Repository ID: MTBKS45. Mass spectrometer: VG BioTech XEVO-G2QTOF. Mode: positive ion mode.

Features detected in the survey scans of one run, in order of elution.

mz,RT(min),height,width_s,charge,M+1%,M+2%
102.055,0.88,3.2e2,2,-,-,-
285.013,0.88,3.1e2,2,-,-,-
120.066,0.89,4.6e2,1,-,-,-
105.110,0.89,4.2e2,1,-,-,-
173.021,0.89,2.7e2,0,-,-,-
214.059,0.89,6.0e2,2,-,-,-
388.906,0.89,4.2e2,1,-,-,-
189.132,0.90,3.6e2,2,-,-,-
265.113,0.90,6.2e2,1,1,27,-
247.058,0.90,3.5e2,1,-,-,-
176.102,0.90,3.6e2,2,1,14,-
134.049,0.90,2.9e2,1,-,-,-
215.019,0.90,4.3e2,1,-,-,-
122.070,0.90,3.3e2,1,-,-,-
275.846,0.91,2.8e2,1,-,-,-
127.039,0.91,6.1e2,2,-,-,-
381.078,0.91,4.3e2,4,-,-,-
122.073,0.91,2.8e2,2,-,-,-
285.016,0.91,2.7e2,1,-,-,-
222.987,0.91,3.6e2,1,-,-,-
176.125,0.92,2.9e2,1,-,-,-
134.046,0.92,2.8e2,1,-,-,-
205.082,0.93,2.7e2,1,-,-,-
353.085,0.93,4.8e2,1,-,-,-
455.115,0.93,2.9e2,1,-,-,-
372.925,0.93,3.6e2,1,-,-,-
203.150,0.93,3.4e2,1,-,-,-
176.122,0.93,3.2e2,1,-,-,-
273.973,0.94,4.2e2,1,-,-,-
184.075,0.94,5.8e2,3,-,-,-
565.004,0.94,4.7e2,1,-,-,-
237.023,0.94,3.2e2,1,-,-,-
504.985,0.94,2.7e2,1,-,-,-
662.094,0.94,6.5e2,1,1,23,33
430.075,0.94,5.7e2,1,-,-,-
371.169,0.94,3.1e2,1,-,-,-
176.106,0.94,6.3e2,1,-,-,-
191.105,0.94,4.4e2,1,-,-,-
148.078,0.94,3.1e2,1,-,-,-
455.122,0.94,2.8e2,1,-,-,-
